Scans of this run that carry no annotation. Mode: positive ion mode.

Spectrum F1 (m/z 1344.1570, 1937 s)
1158.0486 7
1026.2683 8
901.7275 100
883.7176 26
823.6636 7
732.4464 7
675.1683 8
624.2128 6
567.5957 7
553.7277 7
473.3624 15
418.5078 7
378.0999 8
340.6611 8
246.9941 6
196.8585 8
155.1272 7
135.8244 7

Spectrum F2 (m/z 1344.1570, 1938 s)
1327.3334 4
1326.3501 49
1325.6328 17
1308.4237 5
1300.3839 4
1286.2457 33
1284.2172 7
1089.7867 3
1088.1508 4
915.9355 4
901.8257 64
857.8007 100
441.4105 8

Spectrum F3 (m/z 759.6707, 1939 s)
702.3530 3
701.6173 100
683.6500 42
665.6239 30

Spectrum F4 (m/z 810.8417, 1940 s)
811.2751 1
811.2037 1
811.1357 1
810.8416 100
810.6040 1
810.5421 1
810.4742 1
810.4057 1
810.3358 1
810.2632 1
809.8444 1

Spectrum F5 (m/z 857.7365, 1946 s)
591.4398 11
443.3874 17
441.3722 56
415.3566 3
325.1426 3
245.1530 3
219.1375 7
217.1217 4
205.1220 7
203.1061 4
191.1065 7
189.0908 8
179.1064 45
177.0908 15
175.0751 26
165.0907 100
151.0752 13

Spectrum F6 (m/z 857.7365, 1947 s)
839.7697 4
593.4833 11
591.4553 79
443.4121 18
441.3841 100
429.3903 4
415.3743 4

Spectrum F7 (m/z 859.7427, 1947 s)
841.7086 23
791.4594 3
595.4993 10
594.4759 9
593.4629 79
592.4652 66
591.4554 19
579.6343 4
445.4348 10
444.4555 19
443.3744 63
442.3697 100
441.3564 54
429.4247 3
418.3776 4
417.4113 4
416.3745 4

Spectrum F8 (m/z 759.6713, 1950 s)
701.6423 100
683.6690 45
665.6580 32

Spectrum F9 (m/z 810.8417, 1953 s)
793.6734 100
792.8519 30

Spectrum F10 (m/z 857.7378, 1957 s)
591.4397 12
443.3876 17
441.3721 54
415.3563 4
325.1427 4
245.1531 3
219.1377 7
217.1217 5
205.1222 7
203.1063 5
191.1063 6
189.0907 8
179.1064 43
177.0908 15
175.0751 26
165.0907 100
151.0751 13
97.1007 3

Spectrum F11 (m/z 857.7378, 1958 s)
839.6895 8
593.4611 11
591.4507 79
443.3875 19
441.3788 100
429.4018 4
415.3720 4

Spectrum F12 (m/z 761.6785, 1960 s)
743.5967 11
704.4540 4
703.6777 100
702.6823 24
685.7167 40
684.8365 11
667.6774 30
666.7343 7

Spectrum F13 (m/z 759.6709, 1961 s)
702.4149 4
701.6170 100
683.6523 41
665.6135 29

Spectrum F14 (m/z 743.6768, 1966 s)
726.5083 4
725.5771 11
686.4980 4
685.6037 100
675.3292 4
674.3312 13
667.6213 77

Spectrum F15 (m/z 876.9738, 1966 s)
876.9727 100
859.9669 1
858.9644 5
857.9615 8
647.7263 1
620.6974 2
619.6941 5
618.6908 2
592.6674 2
591.6636 5
590.6599 2
564.6354 2
563.6314 6
562.6287 3

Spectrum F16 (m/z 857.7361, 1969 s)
839.9366 100
591.6177 97
590.7015 63
441.4571 85

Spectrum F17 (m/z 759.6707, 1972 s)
701.6403 100
683.6680 42
665.6364 31

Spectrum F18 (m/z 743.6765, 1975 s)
725.6337 9
724.9138 3
685.6655 100
675.4296 4
674.4042 14
667.6819 75

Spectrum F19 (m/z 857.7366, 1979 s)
591.4382 16
443.3875 16
441.3719 54
415.3569 4
367.1914 3
325.1423 6
219.1381 5
217.1227 4
205.1217 8
203.1060 5
191.1058 7
189.0907 12
179.1064 39
177.0908 16
175.0751 26
165.0907 100
151.0752 18
111.1165 4

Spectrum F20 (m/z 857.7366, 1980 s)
839.7844 15
593.5258 12
591.5414 80
590.7903 6
443.4221 19
441.4131 100
429.4281 4
417.4780 3
415.4006 5

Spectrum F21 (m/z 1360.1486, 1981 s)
1343.1556 4
1342.3542 22
1341.6816 17
1324.1011 5
1302.3032 52
1301.3567 9
1300.1178 4
931.8651 3
873.7280 47
857.7427 100
855.8090 56
855.1107 6
814.5927 4
591.6489 7
589.5608 4
441.4034 5

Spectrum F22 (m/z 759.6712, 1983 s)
702.3326 5
701.6243 100
683.6536 44
665.6407 32

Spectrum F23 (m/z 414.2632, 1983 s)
397.2608 51
396.2432 100
395.3629 30
297.2607 3
219.1372 3
216.0033 18
200.0388 3
109.0618 4

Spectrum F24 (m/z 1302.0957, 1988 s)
1302.0872 100
1284.0739 9
1199.8702 2
1164.5616 2
1110.4835 1
1053.5391 2
1004.7708 2
943.7592 2
873.7293 7
872.7379 2
857.7331 8
856.7305 6
855.7322 3
658.3456 2
630.4367 2
560.4197 4
453.3608 2
431.1833 2
325.1452 2
165.0906 11
154.1161 1
141.1179 1

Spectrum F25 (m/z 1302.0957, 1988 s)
1285.2952 5
1284.1967 100
1283.2531 14
1270.2112 5
1266.1302 14
1265.4163 4
1244.2559 4
1017.9694 5
1005.8212 4
1004.9053 5
1003.9191 6
988.9659 6
987.9312 5
873.8135 21
872.9645 4
859.8248 5
857.7551 14
856.8328 11
855.7733 10
849.8110 4
843.6736 6
585.4543 4

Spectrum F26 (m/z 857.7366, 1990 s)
591.4391 12
443.3871 16
441.3718 55
415.3563 4
325.1425 4
245.1531 4
219.1373 7
217.1216 4
205.1220 7
203.1060 4
191.1062 6
189.0906 9
179.1063 45
177.0907 14
175.0750 26
165.0906 100
151.0750 13

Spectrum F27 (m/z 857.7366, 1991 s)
839.7800 10
593.4769 10
591.4975 77
590.8521 8
443.3785 20
441.3801 100
429.4702 4
415.3585 4

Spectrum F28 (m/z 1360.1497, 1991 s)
1343.4777 66
1342.7246 29
1333.2056 5
1325.3096 9
1324.4373 4
1303.2141 73
1302.3374 24
1301.2195 14
1296.6982 3
1285.4025 6
1079.0399 4
874.8732 37
873.8635 27
858.7863 100
857.8376 77
856.7570 77
855.8417 51
854.7620 5
592.5674 5
591.5501 7
589.5966 6
442.5157 11

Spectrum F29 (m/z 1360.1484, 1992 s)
1342.3145 28
1341.5577 11
1324.3689 7
1302.1202 44
1301.4453 6
1300.8391 4
1299.9956 7
1284.0266 3
931.8550 4
930.8755 3
873.7144 36
857.7246 100
855.7015 58
814.6403 3
813.6924 3
591.5586 8
589.5011 4
441.3745 10
439.4199 3

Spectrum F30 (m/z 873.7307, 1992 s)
856.8192 26
855.6995 100
845.7094 3
837.6153 6
805.3192 13
719.3830 4
607.5159 23
593.5505 5
591.3890 23
589.5259 7
578.7916 5
457.4007 6
441.3749 11
439.3176 7

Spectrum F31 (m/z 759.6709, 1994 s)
701.6619 100
683.6703 41
665.6254 29

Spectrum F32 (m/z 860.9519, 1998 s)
860.9501 100
843.9445 2
842.9409 4
357.3912 3
356.3883 16
352.3937 4
338.3779 2
328.3569 3
301.3289 4
300.3256 34
297.3344 1
296.3308 8
282.3150 3

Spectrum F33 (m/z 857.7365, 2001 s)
591.4401 11
443.3872 17
441.3721 52
415.3562 3
325.1428 5
245.1531 4
219.1374 7
217.1221 5
205.1220 7
203.1065 5
191.1064 6
189.0907 9
179.1064 41
177.0907 15
175.0751 26
165.0907 100
151.0752 14
111.1165 3
97.1008 3

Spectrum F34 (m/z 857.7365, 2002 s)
840.6999 4
839.7942 18
839.1750 3
633.5309 3
593.4684 12
591.4776 76
590.5445 6
579.5455 3
443.4211 21
441.3906 100
429.3333 4
415.3403 4
189.0272 3

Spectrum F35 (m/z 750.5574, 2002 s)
723.4678 35
721.0236 35
607.3804 42
551.3291 100
495.2709 78
483.3816 35
482.3672 68
471.6993 36
450.3095 34
384.8629 40
335.1558 40
218.0900 39
217.0863 57
210.0616 75
178.0365 57
166.0141 35
147.9159 34
133.0860 44
121.0631 37
109.1011 58
102.1275 37
97.1008 37

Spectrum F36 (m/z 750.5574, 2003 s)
741.5508 13
735.3230 8
733.6653 40
732.6897 100
731.8040 39
722.4562 13
720.0616 13
714.1705 8
706.6056 10
705.5605 10
692.6091 14
691.8060 9
690.6569 11
682.4844 12
681.4421 16
680.1954 8
666.4765 8
663.4821 51
649.7584 7
483.4722 9
482.2986 11
410.3776 9

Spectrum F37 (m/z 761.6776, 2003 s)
743.6409 10
703.6702 100
702.8304 31
685.7098 46
684.8318 13
667.6892 34
666.6812 8

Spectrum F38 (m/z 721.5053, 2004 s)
705.5600 100
704.9000 22
703.8630 5
664.6454 5
663.6805 5
661.5222 3
654.3889 9
620.4837 4
291.2501 4

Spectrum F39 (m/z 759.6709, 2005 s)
702.3527 4
701.6390 100
683.6396 45
665.6331 31

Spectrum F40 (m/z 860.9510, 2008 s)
860.9496 100
843.9449 1
842.9399 5
357.3912 1
356.3882 17
352.3934 4
338.3776 2
328.3564 3
301.3287 2
300.3254 31
296.3306 7
282.3149 3

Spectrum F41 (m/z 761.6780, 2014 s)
743.5965 11
704.4059 4
703.7148 100
702.8382 28
685.6942 44
684.7504 10
667.7786 29
666.7695 7

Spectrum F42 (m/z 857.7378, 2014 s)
591.4396 15
443.3875 16
441.3721 54
415.3555 4
325.1431 5
245.1534 4
219.1376 8
217.1218 4
205.1222 7
203.1068 4
191.1066 7
189.0907 10
179.1064 44
177.0908 15
175.0751 25
165.0907 100
151.0751 14
111.1165 4
97.1007 4

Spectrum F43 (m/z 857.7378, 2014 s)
840.7196 5
839.7834 21
839.1765 3
633.6080 4
593.4816 11
591.4827 79
590.6805 6
579.4877 4
443.3878 19
441.3705 100
429.3229 5
417.4816 3
415.4487 5

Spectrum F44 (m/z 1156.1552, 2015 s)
1121.2396 91
1090.9139 98
774.9312 76
676.2263 89
581.8500 100
419.2205 87
291.3434 87
262.8959 72
259.2997 91
195.8177 75
190.1215 87
185.8877 75
167.0086 70
106.0143 81

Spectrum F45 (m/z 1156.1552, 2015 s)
1156.1478 100
1148.0563 1
1147.4419 1
1146.5790 2
1140.2065 2
1139.0942 5
1138.1599 25
1129.2777 2
1124.1993 2
1120.6606 2
1119.9448 2
1113.1364 1
1111.9302 4
1110.8485 1
1095.9976 3
1088.7150 2
1087.7188 2
1086.6873 1
998.1420 1
899.9721 1
889.7443 1
655.7849 1

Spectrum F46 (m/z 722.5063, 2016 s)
705.5961 100
704.8491 19
703.7818 5
664.6976 5
663.7442 6
661.5947 4
654.4398 7
582.3916 3
291.2298 3

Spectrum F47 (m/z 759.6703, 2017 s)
702.3318 4
701.6530 100
683.6882 44
665.6454 33

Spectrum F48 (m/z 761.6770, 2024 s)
743.5810 9
704.5417 3
703.6705 100
702.8284 32
685.6989 47
684.7661 12
667.6396 32
666.6691 8

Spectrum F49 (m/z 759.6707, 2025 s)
723.1231 3
701.9527 3
665.5952 27
475.8792 4
450.1056 3
401.3514 68
384.3253 100
356.9388 3
355.2971 8
351.1181 3
294.1647 3
272.9781 4
184.0739 5
158.9908 3

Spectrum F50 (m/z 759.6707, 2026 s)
701.6731 100
683.7185 41
665.6393 30

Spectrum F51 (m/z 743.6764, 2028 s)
726.5601 4
725.6282 10
686.4777 4
685.6534 100
675.4373 5
674.3276 15
667.6769 72

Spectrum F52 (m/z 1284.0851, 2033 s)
1266.1503 42
1017.7734 4
999.8195 18
987.8565 4
985.8549 5
867.7861 12
855.7969 100
854.9932 15
837.8356 3
815.7999 19
747.7912 4
589.4602 13
469.3690 3
453.3908 5
325.1176 7

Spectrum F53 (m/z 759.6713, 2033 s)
665.5963 25
401.3515 78
391.8390 3
384.3250 100
355.2964 6
320.8972 3
259.0878 3
254.2078 3
243.1777 3
221.0826 3
213.8649 3

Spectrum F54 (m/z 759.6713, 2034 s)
701.6780 100
683.6852 44
665.6425 32

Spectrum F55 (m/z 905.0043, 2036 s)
905.0037 100
903.4623 1
887.9974 1
886.9935 5
885.9909 8
648.7285 2
647.7245 6
646.7213 2
595.6573 1
592.6665 4
591.6627 11
590.6589 5

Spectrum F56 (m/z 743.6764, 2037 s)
726.4423 3
725.6000 10
685.6227 100
675.3752 5
674.3561 15
667.6279 74

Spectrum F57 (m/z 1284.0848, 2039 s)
1284.0828 100
1266.0720 8
999.7765 9
867.7200 3
855.7206 49
854.7123 7
837.7115 2
815.7264 6
589.4235 15
577.4245 2
549.4272 1
537.4309 1
519.4174 2
469.3665 11
453.3716 6
325.1426 7
323.1274 2
311.1276 2
165.0906 17

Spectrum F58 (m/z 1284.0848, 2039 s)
1266.1794 55
1017.9987 4
999.8910 21
985.9830 6
867.8041 9
855.7965 100
854.9619 12
837.7990 4
815.7928 16
747.8053 4
589.4236 11
453.4748 4
325.0838 5

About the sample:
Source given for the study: soil microbial community
Mass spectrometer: LTQ Orbitrap Velos Pro
Study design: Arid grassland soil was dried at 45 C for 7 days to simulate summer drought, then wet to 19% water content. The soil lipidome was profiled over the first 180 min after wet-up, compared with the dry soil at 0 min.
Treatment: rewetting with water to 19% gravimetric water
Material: arid grassland soil
Time: 180 min after wet-up
Method: LC-MS/MS positive mode, reversed-phase lipidomics
Dataset: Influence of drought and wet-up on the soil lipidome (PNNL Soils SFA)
